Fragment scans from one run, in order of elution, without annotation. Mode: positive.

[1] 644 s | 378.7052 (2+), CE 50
228.4066 (999), 84.0807 (594), 110.0718 (486), 129.1024 (323), 263.1411 (285), 403.7744 (235), 256.8765 (229), 107.4474 (197), 81.4407 (190)

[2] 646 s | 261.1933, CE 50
84.0806 (999), 85.0839 (579), 244.1727 (42), 129.1021 (37), 56.0494 (36), 130.1059 (31)

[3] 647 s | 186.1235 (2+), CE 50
70.0650 (999), 72.0807 (187), 175.1190 (136), 274.1873 (116), 60.0555 (50), 116.0705 (47), 158.0922 (31)

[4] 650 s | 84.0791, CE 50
56.0494 (999), 84.0806 (797), 41.0384 (242)

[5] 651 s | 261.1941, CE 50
84.0806 (999), 85.0839 (593), 244.1738 (46), 129.1022 (45), 56.0493 (38), 130.1057 (34), 86.0963 (31)

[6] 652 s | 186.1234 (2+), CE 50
70.0650 (999), 72.0806 (186), 175.1188 (150), 274.1870 (109), 60.0555 (48), 116.0705 (45), 228.4067 (45), 158.0922 (38)

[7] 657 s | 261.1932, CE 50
84.0807 (999), 85.0839 (575), 244.1740 (45), 129.1021 (45), 130.1059 (34), 86.0964 (31), 56.0493 (30)

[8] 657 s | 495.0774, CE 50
240.0203 (999), 148.0607 (903), 84.0443 (859), 76.9402 (693), 130.0503 (693)

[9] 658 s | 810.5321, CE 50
228.4176 (999), 205.2714 (210), 253.9662 (204), 617.3642 (199), 210.1810 (190)

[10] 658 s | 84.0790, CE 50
56.0494 (999), 41.0385 (265), 84.0806 (86)

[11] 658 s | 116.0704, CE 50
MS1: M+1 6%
70.0650 (999), 116.0705 (199)

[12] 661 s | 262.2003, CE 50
84.0806 (999), 85.0839 (496), 86.0874 (110), 245.1753 (40), 56.0494 (38)

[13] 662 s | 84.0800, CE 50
56.0494 (999), 84.0806 (384), 41.0385 (279)

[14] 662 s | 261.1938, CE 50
84.0806 (999), 85.0839 (653), 244.1731 (53), 86.0961 (45), 129.1021 (43), 56.0493 (41), 130.1057 (41), 147.1128 (35)

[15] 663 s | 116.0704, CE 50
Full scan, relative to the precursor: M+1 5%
70.0650 (999), 116.0705 (207)

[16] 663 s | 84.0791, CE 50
56.0494 (999), 84.0806 (472), 41.0385 (250)

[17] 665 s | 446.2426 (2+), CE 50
244.1653 (999), 228.4112 (724), 129.1023 (517), 130.0863 (364), 104.0531 (335), 147.1123 (320), 130.0689 (276), 226.1560 (223), 127.0862 (171), 175.0893 (133), 554.3098 (122), 625.3386 (109), 446.2480 (107), 262.6228 (71)

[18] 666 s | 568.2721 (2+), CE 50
228.4116 (999), 127.0868 (733), 244.1289 (396), 155.0820 (305), 414.1986 (169), 147.0770 (162), 511.2544 (113), 565.4624 (74), 149.2730 (71), 842.1761 (69), 216.0318 (69), 457.6314 (68)

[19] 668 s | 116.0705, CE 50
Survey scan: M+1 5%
70.0650 (999), 116.0705 (230)

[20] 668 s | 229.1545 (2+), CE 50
70.0650 (999), 229.1549 (48)

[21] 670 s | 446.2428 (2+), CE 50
244.1656 (999), 228.4091 (569), 554.3064 (523), 127.0868 (460), 129.1021 (397), 143.0818 (394), 147.1131 (393), 625.3404 (372), 141.1025 (271), 155.0817 (267), 171.0769 (236), 104.0529 (193), 130.0863 (192), 130.0685 (186)

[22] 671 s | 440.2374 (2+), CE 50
127.0861 (999), 228.4079 (896), 110.0717 (699), 156.0768 (698), 725.3966 (409), 155.0813 (304), 341.2181 (276), 143.0815 (213), 125.1120 (197), 325.6176 (194), 310.1780 (162)

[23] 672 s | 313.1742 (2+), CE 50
70.0650 (999), 228.4101 (971), 86.0964 (314), 400.2356 (125), 228.4408 (125), 127.0868 (104), 557.7335 (91), 142.1063 (87), 239.0817 (85), 99.7052 (76)

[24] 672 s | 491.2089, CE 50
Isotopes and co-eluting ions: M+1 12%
74.0599 (999), 84.0442 (735), 70.0650 (734), 173.0556 (706), 145.0601 (504), 147.0779 (426), 237.8533 (370), 179.9150 (350), 53.9970 (336), 352.6995 (328)

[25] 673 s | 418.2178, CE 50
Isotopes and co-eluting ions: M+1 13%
84.0807 (999), 86.0964 (645), 173.1283 (362), 210.9661 (316), 73.9542 (289), 94.0145 (287)

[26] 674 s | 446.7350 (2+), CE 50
228.4174 (999), 244.1669 (236), 129.1025 (214), 127.0870 (206), 554.3041 (158), 155.0824 (140), 625.3416 (139), 141.1028 (138), 147.1135 (110), 169.0970 (106), 171.0765 (99), 130.0857 (87), 779.4102 (87), 143.0818 (82)

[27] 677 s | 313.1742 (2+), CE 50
70.0650 (999), 400.2294 (168), 127.0863 (105), 228.4325 (102), 329.1947 (82), 228.4003 (72), 255.1443 (50), 101.0712 (48), 86.0967 (43), 141.1030 (41), 249.1439 (40), 175.1188 (39), 129.0659 (38), 140.0823 (37)

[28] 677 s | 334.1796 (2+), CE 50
86.0599 (999), 228.4178 (751), 143.0814 (274), 400.2318 (218), 554.3016 (180), 127.0865 (144), 141.1024 (103), 95.2070 (89), 329.1941 (80), 268.0114 (78)

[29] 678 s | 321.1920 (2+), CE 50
70.0649 (999), 84.0806 (873), 110.0710 (702), 228.4324 (685), 228.4001 (482), 263.1380 (132), 393.0316 (102), 120.0807 (101), 251.1507 (96), 81.9937 (86), 270.3638 (79), 166.0611 (79), 395.0595 (77), 182.1234 (75)

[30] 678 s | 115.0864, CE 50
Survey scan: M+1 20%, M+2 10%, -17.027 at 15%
70.0650 (999), 115.0862 (107)

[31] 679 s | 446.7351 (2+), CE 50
625.3430 (999), 554.2999 (766), 127.0868 (723), 141.1026 (634), 155.0818 (626), 171.0768 (591), 129.1018 (535), 228.4134 (507), 722.4038 (487), 143.0810 (455), 497.2872 (357), 779.4146 (331), 169.0974 (323), 389.0514 (312)

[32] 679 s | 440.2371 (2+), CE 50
228.4064 (999), 127.0870 (714), 725.3900 (636), 228.4384 (354), 341.2200 (254), 171.0767 (230), 726.3970 (198), 155.0806 (182), 143.0812 (155), 399.8000 (150), 99.7017 (135), 112.3477 (134)

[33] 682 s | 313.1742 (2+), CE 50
70.0650 (999), 400.2292 (197), 329.1935 (116), 127.0867 (100), 255.1434 (64), 228.4055 (63), 155.0805 (53), 110.0719 (45), 101.0712 (43), 401.2377 (37), 497.2847 (37), 511.2244 (36), 276.2536 (35), 394.3154 (35)

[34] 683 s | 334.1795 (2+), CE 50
86.0599 (999), 228.4180 (485), 143.0815 (226), 127.0866 (202), 400.2300 (168), 554.3047 (137), 255.1456 (132), 497.2815 (105), 72.0808 (97), 171.0768 (81), 84.0808 (73), 155.0811 (68), 175.1180 (65), 209.8285 (53)

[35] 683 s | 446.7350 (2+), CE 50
228.4102 (999), 127.0867 (203), 625.3395 (170), 554.3040 (108), 228.4410 (102), 143.0817 (97), 171.0773 (89), 129.1028 (87), 334.5612 (85), 722.3890 (82), 141.1021 (66), 255.1465 (64), 138.7814 (63), 200.9993 (63)

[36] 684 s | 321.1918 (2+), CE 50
84.0806 (999), 70.0650 (998), 110.0710 (728), 228.4257 (521), 120.0813 (170), 263.1402 (104), 589.9209 (88), 153.9198 (82), 288.2692 (79), 185.0917 (79)

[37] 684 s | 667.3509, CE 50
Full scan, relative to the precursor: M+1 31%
667.3523 (999), 86.0602 (335), 127.0871 (260), 171.0774 (256), 268.1290 (219), 143.0819 (157), 255.1433 (137), 146.1792 (124), 141.1027 (122), 240.9416 (110), 208.1074 (110), 155.0815 (103)

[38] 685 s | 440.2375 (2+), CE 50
127.0865 (999), 228.4329 (773), 725.3938 (672), 228.4007 (581), 155.0819 (301), 143.0818 (171), 175.1184 (164), 171.0772 (158), 722.4365 (139), 224.5845 (121), 778.9435 (118), 838.9692 (114), 388.4654 (112)

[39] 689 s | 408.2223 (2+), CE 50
228.4167 (999), 86.0601 (403), 427.2776 (169), 90.0552 (140), 198.9411 (126), 89.2983 (123), 455.2642 (113), 175.4966 (104), 122.1370 (98)

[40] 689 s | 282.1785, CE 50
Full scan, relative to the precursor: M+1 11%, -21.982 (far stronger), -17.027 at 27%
282.1806 (999), 169.0944 (939), 249.7498 (353), 171.1028 (344), 53.9004 (302)

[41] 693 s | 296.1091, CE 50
84.0806 (999), 129.1023 (39), 56.0495 (34), 117.0399 (30)

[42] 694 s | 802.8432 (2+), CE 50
228.4038 (999), 228.4364 (520), 165.1016 (309), 171.0766 (274), 266.1123 (165), 379.1602 (165), 1185.3105 (149), 553.0744 (149), 1159.0651 (146), 616.3969 (143), 237.0920 (142), 211.1088 (132), 511.9093 (127)

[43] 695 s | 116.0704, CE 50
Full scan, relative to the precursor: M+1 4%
70.0650 (999), 116.0705 (207)

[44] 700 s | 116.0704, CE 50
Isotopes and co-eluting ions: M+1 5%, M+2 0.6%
70.0650 (999), 116.0705 (211)

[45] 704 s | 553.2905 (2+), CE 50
228.4071 (999), 129.1022 (859), 821.4278 (827), 667.3494 (603), 764.4055 (568), 171.0772 (341), 127.0862 (321), 155.0822 (267), 143.0822 (235), 382.7097 (216), 932.4495 (201), 911.0593 (196), 493.6879 (175), 284.1109 (168)

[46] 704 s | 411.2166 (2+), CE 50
127.0864 (999), 228.4065 (714), 667.3520 (698), 155.0814 (347), 86.0597 (261), 228.4384 (218), 171.0761 (200), 668.3466 (131), 143.0822 (105), 793.6150 (97), 633.3099 (97), 554.3024 (95), 141.1026 (89), 251.5652 (84)

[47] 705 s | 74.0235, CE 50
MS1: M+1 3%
74.0235 (999), 56.0494 (722), 57.0334 (319), 46.0286 (38), 44.8518 (22), 46.0651 (22)

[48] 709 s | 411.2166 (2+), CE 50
127.0865 (999), 667.3521 (836), 155.0813 (269), 86.0598 (240), 171.0762 (186), 143.0815 (118), 554.3070 (118), 668.3518 (111), 497.2873 (80), 312.1668 (73), 228.4071 (65), 255.1453 (65), 152.0821 (60), 115.0871 (56)

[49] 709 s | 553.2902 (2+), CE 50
228.4263 (999), 821.4274 (399), 129.1023 (340), 764.4058 (215), 764.0710 (210), 132.6376 (146), 140.6411 (136)

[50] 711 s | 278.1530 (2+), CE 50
84.0806 (999), 129.1021 (58), 70.0649 (35)

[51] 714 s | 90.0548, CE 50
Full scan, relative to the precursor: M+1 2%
44.0494 (999), 90.0550 (46)

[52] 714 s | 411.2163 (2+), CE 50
127.0864 (999), 667.3503 (755), 155.0817 (256), 171.0770 (168), 86.0599 (165), 143.0817 (139), 554.3055 (133), 228.4064 (117), 255.1453 (116), 668.3573 (100), 312.1663 (72), 268.1295 (56), 152.0318 (55), 169.0963 (52)

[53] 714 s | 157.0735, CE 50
111.0750 (999), 110.0712 (227), 84.0634 (117), 94.0480 (98), 96.0636 (82), 83.0608 (64)

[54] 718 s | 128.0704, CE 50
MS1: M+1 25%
82.0650 (999), 128.0709 (386), 55.0542 (350), 70.0651 (94), 100.0756 (93)

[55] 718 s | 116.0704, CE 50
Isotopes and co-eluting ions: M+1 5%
70.0650 (999), 116.0705 (215)

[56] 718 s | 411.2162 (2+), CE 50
127.0864 (999), 667.3503 (687), 155.0812 (290), 86.0598 (172), 171.0763 (169), 554.3000 (102), 228.4089 (99), 143.0819 (95), 668.3604 (78), 255.1474 (73), 497.2848 (71), 141.1022 (55), 312.1655 (54), 537.2825 (49)

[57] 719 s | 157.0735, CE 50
111.0750 (999), 110.0711 (238), 84.0635 (117), 94.0479 (93), 96.0637 (82), 83.0608 (69)

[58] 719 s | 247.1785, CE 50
84.0806 (999), 85.0839 (684), 230.1579 (53), 130.1059 (38), 56.0494 (38), 129.1021 (38), 148.1168 (31)

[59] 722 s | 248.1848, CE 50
84.0807 (999), 85.0839 (446), 86.0872 (130), 231.1601 (48), 56.0494 (42), 248.1859 (33)

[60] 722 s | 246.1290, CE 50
84.0806 (999), 129.1022 (47), 229.1548 (39), 147.1128 (35)

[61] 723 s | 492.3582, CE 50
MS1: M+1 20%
72.0806 (999), 271.2457 (436), 84.0809 (421), 169.0766 (402), 195.9671 (364)

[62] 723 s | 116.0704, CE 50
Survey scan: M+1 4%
70.0650 (999), 116.0705 (214)

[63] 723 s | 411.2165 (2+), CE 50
127.0865 (999), 667.3502 (713), 86.0603 (315), 155.0821 (267), 228.4274 (228), 171.0761 (192), 497.2825 (112), 143.0812 (111), 668.3627 (109), 94.5654 (76)

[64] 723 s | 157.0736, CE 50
111.0751 (999), 110.0710 (272), 84.0634 (114), 83.0609 (78), 94.0480 (77), 96.0637 (71), 93.0445 (31)

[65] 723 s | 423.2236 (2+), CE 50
129.1022 (999), 228.4267 (210), 240.1354 (148), 120.0804 (81), 222.1237 (43), 258.1448 (39), 107.3785 (37), 490.7624 (36), 294.1760 (34), 242.5613 (33), 89.9375 (32)

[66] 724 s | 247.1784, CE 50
84.0806 (999), 85.0839 (673), 230.1579 (58), 56.0493 (38), 130.1057 (38), 129.1017 (33), 147.1126 (31)

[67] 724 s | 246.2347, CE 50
84.0806 (999), 129.1022 (45), 147.1129 (35), 229.1544 (34)

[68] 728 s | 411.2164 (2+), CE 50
127.0864 (999), 228.4176 (894), 667.3553 (455), 155.0812 (231), 648.1195 (169), 712.8773 (168)

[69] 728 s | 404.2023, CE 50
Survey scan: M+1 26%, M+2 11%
84.0809 (999), 72.0806 (682), 70.0649 (521), 297.7144 (396), 129.1019 (350), 280.0751 (337), 187.2091 (320), 264.7370 (311), 100.0721 (300)

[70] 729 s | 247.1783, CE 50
84.0807 (999), 85.0840 (712), 230.1581 (47), 70.0650 (41), 129.1023 (39), 56.0493 (38), 72.0806 (32), 130.1062 (30)

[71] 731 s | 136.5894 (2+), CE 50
70.0650 (999), 175.1187 (140), 60.0554 (130), 116.0706 (85), 91.0542 (75), 228.4077 (56), 130.0975 (39), 228.4323 (38), 71.3338 (32), 71.0685 (30)

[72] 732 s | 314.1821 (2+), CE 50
228.4049 (999), 228.4372 (531), 139.0865 (508), 86.0964 (494), 70.0651 (470), 84.0808 (466), 402.2492 (366), 197.1032 (344), 167.0812 (245), 85.0398 (242), 72.3966 (203), 73.0863 (180), 69.0696 (177), 209.0917 (175)

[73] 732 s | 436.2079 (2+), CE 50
127.0867 (999), 228.4081 (783), 570.2988 (666), 653.3344 (456), 513.2813 (221), 155.0811 (195), 228.4393 (168), 571.2986 (141), 181.0968 (131), 220.1065 (117), 280.4052 (116), 255.1476 (109), 99.8648 (100), 169.3905 (97)

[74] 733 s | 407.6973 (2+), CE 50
228.4178 (999), 129.1025 (96), 127.0868 (75), 259.5974 (66), 153.1024 (59)

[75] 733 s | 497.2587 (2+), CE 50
228.4235 (999), 127.0869 (138), 621.3393 (138), 141.1022 (103), 639.3480 (99), 167.5199 (83)

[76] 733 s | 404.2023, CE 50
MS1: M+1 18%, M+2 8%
84.0809 (999), 72.0807 (692), 129.1025 (488), 226.1848 (397), 130.0864 (355), 354.0408 (320), 69.9860 (310), 173.1300 (297)

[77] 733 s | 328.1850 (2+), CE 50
228.4292 (999), 70.0651 (914), 72.0808 (414), 228.3973 (376), 84.0446 (332), 115.0867 (170), 112.0866 (167), 197.1038 (136), 388.2327 (123), 71.0492 (114), 95.0606 (113), 181.0969 (106), 209.0916 (103), 464.2345 (102)

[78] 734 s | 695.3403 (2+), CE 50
228.4033 (999), 228.4339 (953), 187.1081 (745), 936.4482 (567), 171.0756 (495), 197.1033 (470), 513.2423 (449), 454.2271 (408), 1200.6466 (396), 993.7195 (385), 669.3369 (354), 268.1307 (339), 364.3316 (338), 690.7446 (336)

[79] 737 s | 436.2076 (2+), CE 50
127.0866 (999), 570.2980 (780), 228.4327 (420), 653.3355 (408), 228.4005 (318), 155.0819 (279), 513.2773 (239), 312.1663 (141), 765.6390 (125), 181.0971 (112), 526.8666 (109), 255.1469 (105), 431.0904 (104), 296.7370 (99)

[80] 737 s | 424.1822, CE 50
228.4050 (999), 228.4362 (432), 110.0711 (321), 292.1742 (306), 128.9855 (225), 126.5193 (196), 155.6280 (187)

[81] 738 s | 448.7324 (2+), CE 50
228.4231 (999), 173.1292 (559), 129.1022 (533), 107.1184 (306), 354.7577 (293), 94.3690 (292), 259.1653 (288), 167.4121 (281), 523.4916 (272), 97.1965 (266), 150.7005 (260), 103.2192 (257)

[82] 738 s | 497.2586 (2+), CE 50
228.4057 (999), 228.4375 (357), 186.2056 (133), 106.9839 (128), 126.8944 (125), 553.1447 (121), 121.2250 (118), 176.9319 (118)

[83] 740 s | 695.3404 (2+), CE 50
936.4583 (999), 187.1081 (908), 908.4597 (750), 228.4100 (720), 197.1029 (706), 171.0764 (607), 454.2283 (533), 721.3519 (389), 669.3305 (388), 268.1278 (372), 155.0821 (369), 357.1782 (367), 513.2436 (359), 228.4356 (318)

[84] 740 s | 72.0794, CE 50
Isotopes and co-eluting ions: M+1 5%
72.0807 (999), 55.0541 (983), 57.0572 (154)

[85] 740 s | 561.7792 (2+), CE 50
228.4171 (999), 669.3324 (157), 129.1019 (146), 677.7494 (143), 907.0187 (142), 151.0492 (117)

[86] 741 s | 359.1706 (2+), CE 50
228.4274 (999), 84.0806 (401), 257.0454 (254), 163.4706 (235), 87.2185 (228), 262.0639 (220), 516.0818 (212), 160.7741 (210), 157.7624 (209), 101.4794 (191)

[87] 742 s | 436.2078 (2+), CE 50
228.4033 (999), 127.0868 (993), 570.3002 (770), 228.4352 (673), 155.0819 (370), 513.2775 (339), 653.3372 (339), 685.3301 (228), 337.4844 (224), 144.4803 (216), 184.9612 (202)

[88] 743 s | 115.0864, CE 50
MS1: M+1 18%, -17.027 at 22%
70.0650 (999), 115.0870 (106), 44.0495 (57), 97.0763 (36)

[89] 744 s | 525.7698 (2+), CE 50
228.4113 (999), 127.0867 (423), 896.4608 (259), 155.0828 (162), 112.1018 (145), 268.8906 (134), 629.3441 (131), 246.2387 (113)

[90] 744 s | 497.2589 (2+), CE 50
228.4176 (999), 228.4466 (50), 171.0755 (46), 464.2329 (44), 213.8796 (43), 131.8783 (41), 373.4776 (40), 106.5436 (39)

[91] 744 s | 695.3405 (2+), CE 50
187.1078 (999), 171.0769 (789), 228.4223 (717), 197.1035 (580), 454.2303 (540), 936.4486 (443), 155.0816 (438), 908.4630 (417), 669.3315 (396), 357.1768 (370), 300.1207 (352), 513.2425 (347), 721.3554 (285), 485.2496 (253)

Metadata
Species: Escherichia coli
MS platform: Thermo Orbitrap Exploris 240
Strain: clinical isolate
Treatment: untreated growth control
Material: culture supernatant
Time: 0 h
Study: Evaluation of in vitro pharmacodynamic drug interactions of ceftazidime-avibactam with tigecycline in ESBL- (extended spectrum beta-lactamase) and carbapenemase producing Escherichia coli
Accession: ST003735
